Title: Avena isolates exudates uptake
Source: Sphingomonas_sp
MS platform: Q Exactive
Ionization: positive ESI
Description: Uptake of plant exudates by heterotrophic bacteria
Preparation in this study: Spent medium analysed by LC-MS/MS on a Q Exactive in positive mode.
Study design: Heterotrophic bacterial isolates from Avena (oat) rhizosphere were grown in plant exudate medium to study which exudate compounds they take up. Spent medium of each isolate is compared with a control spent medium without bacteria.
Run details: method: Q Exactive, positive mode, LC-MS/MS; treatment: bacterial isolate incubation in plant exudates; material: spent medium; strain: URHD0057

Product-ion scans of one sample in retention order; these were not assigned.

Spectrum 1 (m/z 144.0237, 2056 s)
144.0247|6 139.0187|100 121.0083|58 97.0083|10

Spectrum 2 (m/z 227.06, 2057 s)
217.9306|6 204.0451|6 186.0347|74 181.0293|92 173.2223|6 163.0188|100 139.0181|7 114.9620|36

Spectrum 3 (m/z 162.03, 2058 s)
144.0239|22 139.0188|100 121.0083|78 105.0344|29 54.0428|9

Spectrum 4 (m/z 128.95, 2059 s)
128.9540|100 106.8539|6 100.1308|7 83.0865|10 83.0501|11 82.0660|7 70.9769|6 69.0708|10 62.9827|15 55.0554|11

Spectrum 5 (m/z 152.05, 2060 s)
152.0479|100 107.0866|1 63.0929|1 59.0741|23 58.0663|13

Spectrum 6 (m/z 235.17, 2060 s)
235.1701|100 201.0419|2 179.1073|3 164.0807|2 146.9894|5 145.9973|3 144.9935|34 131.0564|2 128.9534|3 112.0740|11

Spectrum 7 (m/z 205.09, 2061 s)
186.0348|6 181.0291|25 163.0188|27 149.0238|100 116.8890|3 116.0536|16 106.0508|5 57.0709|12

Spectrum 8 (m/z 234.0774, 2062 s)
234.0777|70 144.9936|100 112.0740|34

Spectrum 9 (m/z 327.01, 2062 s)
308.3362|4 251.0006|17 212.8241|4 174.9927|51 98.9850|100

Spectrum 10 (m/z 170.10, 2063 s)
170.0971|100 135.9326|2 89.0719|57 72.0454|28

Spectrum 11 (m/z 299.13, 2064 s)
275.8028|4 269.8700|4 243.0647|10 187.0017|100 153.0136|7 130.9391|30 128.9607|4 61.9143|4 57.0710|5 53.9975|4

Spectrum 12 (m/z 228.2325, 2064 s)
228.2328|100 210.0782|8 181.0286|8 150.1346|7 147.0660|7 88.0770|8 83.0865|16 56.9296|6

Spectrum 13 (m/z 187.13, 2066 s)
187.1269|76 182.0327|18 181.0293|99 164.0220|16 163.0187|100 139.0185|4 88.0225|68 83.0865|10

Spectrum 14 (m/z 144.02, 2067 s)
139.0188|100 121.0083|55 120.0242|3 97.0084|11

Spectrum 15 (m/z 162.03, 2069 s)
144.0241|21 139.0187|100 133.0659|10 121.0083|62 105.0343|17 86.9651|10 70.9870|9

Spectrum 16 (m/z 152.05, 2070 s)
152.0479|100 60.5376|1 59.0741|19 58.0662|13

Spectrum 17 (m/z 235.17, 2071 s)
235.1702|100 179.1073|5 162.0112|2 146.9893|3 145.9977|4 144.9936|31 144.0852|2 112.0740|9 78.9343|2 57.0709|2

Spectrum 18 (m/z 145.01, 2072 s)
139.0187|100 121.9668|5 121.0083|58 97.0084|13 86.0612|3

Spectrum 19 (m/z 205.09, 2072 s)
181.0291|21 163.0185|26 150.0274|3 149.0240|100 116.0536|15 57.0710|15

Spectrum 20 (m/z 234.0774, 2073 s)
234.0778|75 144.9937|100 112.0741|31 57.0710|3

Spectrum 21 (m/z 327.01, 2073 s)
251.0004|13 174.9931|44 98.9851|100

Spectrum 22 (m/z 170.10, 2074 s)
170.0970|100 93.0581|4 89.0719|56 83.0867|4 72.0455|24 55.0556|2

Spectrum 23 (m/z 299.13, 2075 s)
286.0202|5 243.0646|11 187.0021|100 153.0141|7 151.9090|5 130.9391|28 97.9241|5 58.0859|4

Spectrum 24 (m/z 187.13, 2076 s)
187.1270|70 182.0330|20 181.0294|100 164.0222|18 163.0188|96 139.0189|3 130.9393|3 121.0081|3 88.0225|69 83.0865|9

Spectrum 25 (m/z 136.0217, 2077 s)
136.0221|100 121.7551|4 102.5229|3 100.3889|4 87.8355|4 78.3722|3 77.4219|5

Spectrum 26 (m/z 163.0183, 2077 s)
163.0188|100 145.0091|1 139.0186|15 121.0082|10 105.0342|9 97.0081|1 72.0455|1 62.9210|1 57.0168|1

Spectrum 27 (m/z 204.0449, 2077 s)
181.0297|85 163.0188|100 149.0240|99 106.0512|9 57.9081|4 57.0709|9 51.9524|4

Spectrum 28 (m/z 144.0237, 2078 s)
144.0239|4 139.0187|100 121.9669|3 121.0082|58 97.0085|7

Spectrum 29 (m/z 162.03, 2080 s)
144.0241|50 139.0191|100 121.0082|86 105.0343|28

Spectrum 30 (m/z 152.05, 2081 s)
152.0479|100 97.9731|1 59.0740|19 58.0663|15

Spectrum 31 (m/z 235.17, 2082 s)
235.1699|100 186.0365|3 179.1072|3 160.8115|2 146.9885|2 145.9971|3 144.9936|38 117.9936|2 114.8675|2 112.0740|5

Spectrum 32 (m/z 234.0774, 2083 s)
234.0776|64 144.9937|100 128.9539|4 112.0741|24

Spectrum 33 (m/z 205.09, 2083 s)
181.0299|27 163.0192|32 150.0287|4 149.0240|100 116.0539|14 57.0710|6

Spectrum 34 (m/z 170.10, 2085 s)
170.0971|100 114.9622|3 93.0586|2 92.0501|2 89.0719|48 83.0866|4 72.0455|23 68.0845|1

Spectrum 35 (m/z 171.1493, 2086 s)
171.1499|100 89.0719|54 83.0865|6 72.0454|26

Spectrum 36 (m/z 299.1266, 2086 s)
274.8042|5 243.0637|12 233.7314|5 187.0016|100 173.9197|6 130.9391|35 81.9566|5 66.9348|5 59.9691|5

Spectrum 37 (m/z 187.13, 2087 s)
187.1271|71 182.0335|17 181.0293|91 164.0220|19 163.0187|100 139.0189|6 130.9392|3 88.0225|65 83.0863|11

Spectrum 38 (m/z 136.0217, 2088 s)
136.0222|100 117.1434|4 94.9285|4 85.1038|4 81.0709|4 52.9691|3

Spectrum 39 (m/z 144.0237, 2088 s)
139.0187|100 121.0083|54 97.0082|11

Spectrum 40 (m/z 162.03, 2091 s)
144.0248|12 139.0188|100 121.0082|58 105.0343|11 100.9002|8 73.9772|8

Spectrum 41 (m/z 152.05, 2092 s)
152.0477|100 133.1255|1 109.0651|1 82.8964|1 63.0919|1 59.0741|24 58.0663|14

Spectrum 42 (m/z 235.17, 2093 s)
235.1700|100 179.1069|5 145.9960|3 144.9934|23 128.9540|3 112.0741|8 57.0710|2

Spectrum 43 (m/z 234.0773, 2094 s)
234.0775|65 205.1223|5 144.9935|100 128.9539|3 112.0738|24

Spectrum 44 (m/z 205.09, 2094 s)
181.0293|23 163.0184|26 150.0276|4 149.0239|100 116.0536|15 57.0711|11

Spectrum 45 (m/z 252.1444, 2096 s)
252.1449|100 233.1198|3 217.8755|3 209.8271|3 190.9307|2 158.8666|3 104.1079|50 98.9850|43 69.0346|3 59.0501|2

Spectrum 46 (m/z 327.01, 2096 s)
309.0392|3 251.0005|11 192.8555|3 174.9928|42 149.9715|3 98.9850|100

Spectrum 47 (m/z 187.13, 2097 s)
187.1272|83 182.0329|21 181.0294|100 164.0221|21 163.0188|97 139.0192|3 130.9388|3 88.0225|69 83.0865|11

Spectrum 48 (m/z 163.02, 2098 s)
163.0188|100 145.0088|1 144.0240|1 139.0188|14 121.0085|8 105.0343|7 68.9053|1

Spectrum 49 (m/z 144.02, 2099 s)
144.0239|7 139.0187|100 121.0084|57 97.0084|9

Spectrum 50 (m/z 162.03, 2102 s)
145.0084|16 144.0238|15 139.0188|100 133.9018|12 121.0084|87 113.1452|11 105.0342|48 54.9674|9

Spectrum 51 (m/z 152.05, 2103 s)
152.0479|100 107.0857|1 93.0707|1 59.0741|17 58.0663|12

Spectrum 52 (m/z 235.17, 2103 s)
235.1702|100 203.9451|3 179.1068|3 144.9934|28 128.9537|2 124.0149|2 112.0739|5 84.9748|2 57.0709|2

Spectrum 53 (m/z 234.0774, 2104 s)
234.0776|75 212.8382|4 149.0608|4 144.9935|100 112.0741|27 88.0227|4 80.0929|3 78.8924|3 59.0863|3

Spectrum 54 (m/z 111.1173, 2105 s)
69.0710|100 61.9444|3 55.0554|35 53.0032|5

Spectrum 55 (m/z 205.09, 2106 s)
181.0300|26 163.0192|30 149.0239|100 129.0186|3 116.0533|11 80.9655|3 57.0710|12

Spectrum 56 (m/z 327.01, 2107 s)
251.0004|14 227.7723|3 174.9928|42 153.0491|3 98.9850|100

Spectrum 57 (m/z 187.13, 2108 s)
187.1270|75 182.0333|20 181.0294|97 164.0221|17 163.0188|100 139.0191|4 130.9389|4 121.0082|3 88.0225|75 83.0866|8

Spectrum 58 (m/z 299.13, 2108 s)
243.0651|12 187.0019|100 167.1082|6 130.9393|41 56.9696|5

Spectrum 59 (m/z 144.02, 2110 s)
144.0236|3 139.0187|100 121.0083|58 97.0084|10

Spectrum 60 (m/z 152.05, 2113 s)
152.0478|100 110.9965|1 107.0863|2 83.1085|1 61.0780|1 59.0741|21 58.0662|12

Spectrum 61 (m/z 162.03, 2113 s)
145.0084|14 144.0240|24 139.0188|100 133.0658|11 131.9020|11 121.0081|50 111.9936|11 105.0341|15 100.8742|10

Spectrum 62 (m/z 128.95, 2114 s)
112.0764|35 86.0973|37 84.0459|27 83.0865|39 82.0662|48 69.0708|37 62.9827|100 55.0553|47

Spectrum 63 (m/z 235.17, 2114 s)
235.1700|100 212.8322|3 210.1836|3 179.1070|4 150.9851|2 145.9967|3 144.9936|27 128.9539|4 126.8641|2 112.0739|9

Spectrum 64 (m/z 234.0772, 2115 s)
234.0777|51 144.9934|100 112.0741|21 78.0155|4

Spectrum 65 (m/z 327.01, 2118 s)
313.8810|3 286.8922|3 251.0011|14 174.9926|44 98.9850|100 73.9678|3

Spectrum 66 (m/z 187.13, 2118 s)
187.1269|85 182.0329|16 181.0293|94 164.0222|22 163.0187|100 139.0188|4 130.9386|3 105.0489|4 88.0225|86 83.0866|13

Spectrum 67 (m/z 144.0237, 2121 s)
139.0186|100 121.0083|57 97.0084|10

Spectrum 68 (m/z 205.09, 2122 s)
181.0287|21 163.0185|24 150.0263|4 149.0239|100 116.0532|16 57.0709|14

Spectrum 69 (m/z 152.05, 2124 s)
152.0477|100 124.0202|1 94.0863|1 59.0741|18 58.0662|15

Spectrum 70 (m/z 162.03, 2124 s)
144.0243|25 139.0183|100 121.0083|70 117.0699|15 105.0342|31 94.8704|13

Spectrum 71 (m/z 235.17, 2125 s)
235.1700|100 179.1074|5 144.9934|24 121.0934|2 112.0738|9

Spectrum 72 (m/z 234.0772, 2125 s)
234.0774|73 178.0191|4 171.2131|4 167.1526|4 149.0604|5 144.9935|100 112.0740|23

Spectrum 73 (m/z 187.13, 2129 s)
187.1270|100 182.0327|19 181.0292|88 164.0219|14 163.0186|96 139.0185|4 130.9389|9 105.0489|4 88.0224|86 83.0865|13

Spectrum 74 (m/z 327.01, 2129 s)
300.9034|5 255.0859|4 251.0013|17 242.2552|4 174.9928|47 114.0787|4 98.9851|100 65.9255|4

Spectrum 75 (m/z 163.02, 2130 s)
163.0186|100 145.0088|2 139.0188|15 121.0081|8 105.0341|7 97.0083|1

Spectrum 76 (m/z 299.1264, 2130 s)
243.0637|10 201.0579|5 187.0016|100 181.8259|6 153.0143|6 139.0761|5 130.9386|40

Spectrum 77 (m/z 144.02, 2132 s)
139.0186|100 121.0081|65 97.0083|9

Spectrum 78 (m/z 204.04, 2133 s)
186.0354|9 181.0293|86 180.0448|10 163.0189|94 162.0347|10 149.0239|100 138.0552|7 126.1533|6 69.9284|6 57.0711|7

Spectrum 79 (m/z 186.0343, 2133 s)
186.0346|3 181.0293|94 163.0187|100 139.0188|4 121.0081|4 88.0225|11

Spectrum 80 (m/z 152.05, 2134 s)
152.0478|100 109.0652|1 107.0854|1 59.0741|15 58.0663|16

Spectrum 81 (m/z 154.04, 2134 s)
149.9723|100 131.9620|59 59.0741|74 58.0662|60

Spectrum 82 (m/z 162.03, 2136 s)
145.8384|15 144.0241|23 139.0185|100 121.0081|73 105.0339|23

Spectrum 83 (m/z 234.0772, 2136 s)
234.0774|85 192.7911|4 185.8710|5 178.8728|5 144.9934|100 112.0742|30 65.0974|4

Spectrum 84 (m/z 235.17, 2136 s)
235.1700|100 217.8655|2 179.1068|3 173.9208|2 144.9934|19 128.9546|3 112.0742|3 109.0613|2 60.0548|2

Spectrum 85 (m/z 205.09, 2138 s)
186.0355|4 181.0300|22 164.8853|3 163.0186|17 150.0272|5 149.0239|100 116.0536|22 57.0709|13

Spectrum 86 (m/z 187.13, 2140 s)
187.1271|100 182.0333|21 181.0294|92 164.0225|20 163.0187|91 142.0692|4 139.0186|5 130.9391|5 88.0225|90 83.0866|10

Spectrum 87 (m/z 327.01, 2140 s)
267.1980|3 251.0005|13 174.9930|42 98.9850|100

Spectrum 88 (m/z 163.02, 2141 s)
163.0188|100 158.1773|1 145.0079|2 139.0187|16 121.0084|9 105.0343|6 102.9979|1

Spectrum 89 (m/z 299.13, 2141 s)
243.0644|12 187.0018|100 144.9915|4 142.1096|5 130.9393|38 74.9869|5

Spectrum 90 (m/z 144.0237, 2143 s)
139.0188|100 121.0083|54 97.0085|10

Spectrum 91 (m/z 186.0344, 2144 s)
186.0350|3 181.0294|97 163.0187|100 139.0189|4 121.0083|3 88.0226|10

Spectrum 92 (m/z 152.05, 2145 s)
152.0479|100 134.9324|1 59.0741|19 58.0663|15 54.9447|1 51.9758|1

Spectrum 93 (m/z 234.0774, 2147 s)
234.0780|100 144.9938|98 128.9545|6 112.0741|38 83.8873|5 69.9777|5 57.0712|5

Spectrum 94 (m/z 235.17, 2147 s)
235.1702|100 179.1073|4 145.9963|2 144.9937|27 128.9545|3 112.0742|3 107.9603|2

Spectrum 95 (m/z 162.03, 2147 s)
144.0242|17 139.0184|100 133.0785|10 133.0652|12 121.0083|55 105.0342|40 101.8896|10 60.9447|10

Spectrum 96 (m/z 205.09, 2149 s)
196.8706|3 186.0342|4 181.0293|27 168.8240|3 163.0190|27 150.0275|4 149.0240|100 116.0536|16 106.0512|3 57.0709|14

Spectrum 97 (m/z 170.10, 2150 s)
170.0972|100 93.0581|3 89.0719|43 83.0866|9 72.0454|22

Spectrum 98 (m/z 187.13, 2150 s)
187.1271|94 182.0332|20 181.0296|87 164.0223|18 163.0188|75 142.0687|4 130.9392|5 88.0225|100 83.0865|13

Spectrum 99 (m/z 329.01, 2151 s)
252.9975|6 251.0032|5 176.9903|16 174.9928|31 98.9850|100

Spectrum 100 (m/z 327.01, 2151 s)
269.1325|4 251.0012|22 205.0436|6 174.9932|61 98.9850|100

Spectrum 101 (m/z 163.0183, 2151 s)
163.0187|100 139.0187|13 121.0084|8 105.0343|8 67.9478|1 54.0685|1

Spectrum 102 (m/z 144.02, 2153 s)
139.0186|100 121.0084|55 97.0085|11

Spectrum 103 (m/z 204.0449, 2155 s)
186.0346|14 181.0292|57 163.0185|86 149.0237|100 96.0402|6 78.8868|7 60.0455|5 57.0712|5 50.9766|6

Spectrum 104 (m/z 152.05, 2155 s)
152.0478|100 107.0864|2 59.0740|21 58.0663|17

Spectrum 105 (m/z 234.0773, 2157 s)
234.0776|67 226.1474|5 221.9245|5 144.9936|100 128.9538|5 112.0740|30 69.9805|4 52.9319|4

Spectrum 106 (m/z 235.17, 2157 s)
235.1701|100 215.2474|2 179.1083|3 144.9936|14 57.0708|2

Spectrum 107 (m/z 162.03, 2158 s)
139.0187|100 121.0084|82 105.0342|24 74.9487|11

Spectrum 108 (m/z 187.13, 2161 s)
187.1272|90 182.0334|16 181.0294|99 164.0222|15 163.0188|90 139.0189|4 130.9388|8 105.0492|4 88.0225|100 83.0865|13

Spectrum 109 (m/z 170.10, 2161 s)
170.0971|100 153.8368|2 114.9618|4 93.0585|3 89.0720|46 72.0454|20

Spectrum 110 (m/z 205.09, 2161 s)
181.0296|16 163.0186|22 149.0240|100 116.0535|13 57.0711|7

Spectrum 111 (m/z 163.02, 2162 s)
163.0188|100 139.0189|12 121.0084|9 105.0343|7 87.8888|1

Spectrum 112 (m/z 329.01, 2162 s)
252.9971|18 212.8318|5 196.9109|4 176.9899|19 174.9932|37 160.0134|5 155.0439|4 152.8400|5 118.0213|4 98.9850|100

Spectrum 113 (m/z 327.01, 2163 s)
303.9944|4 297.6845|4 275.8407|4 251.0013|20 174.9926|45 98.9851|100 92.9686|3 68.9396|3 57.0543|3

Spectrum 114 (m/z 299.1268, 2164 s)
243.0647|11 208.2014|7 192.8343|6 187.0022|100 130.9393|39 110.0412|6 69.9902|6

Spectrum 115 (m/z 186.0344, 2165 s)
181.0294|100 163.0189|100 139.0184|3 121.0084|4 88.0224|14

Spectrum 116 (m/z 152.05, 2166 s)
152.0479|100 89.0606|1 59.0741|18 58.0663|13

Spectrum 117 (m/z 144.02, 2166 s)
139.0188|100 121.0083|55 97.0087|9

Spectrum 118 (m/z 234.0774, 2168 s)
234.0770|45 212.8369|5 144.9934|100 112.1395|4 112.0741|27 100.8877|5
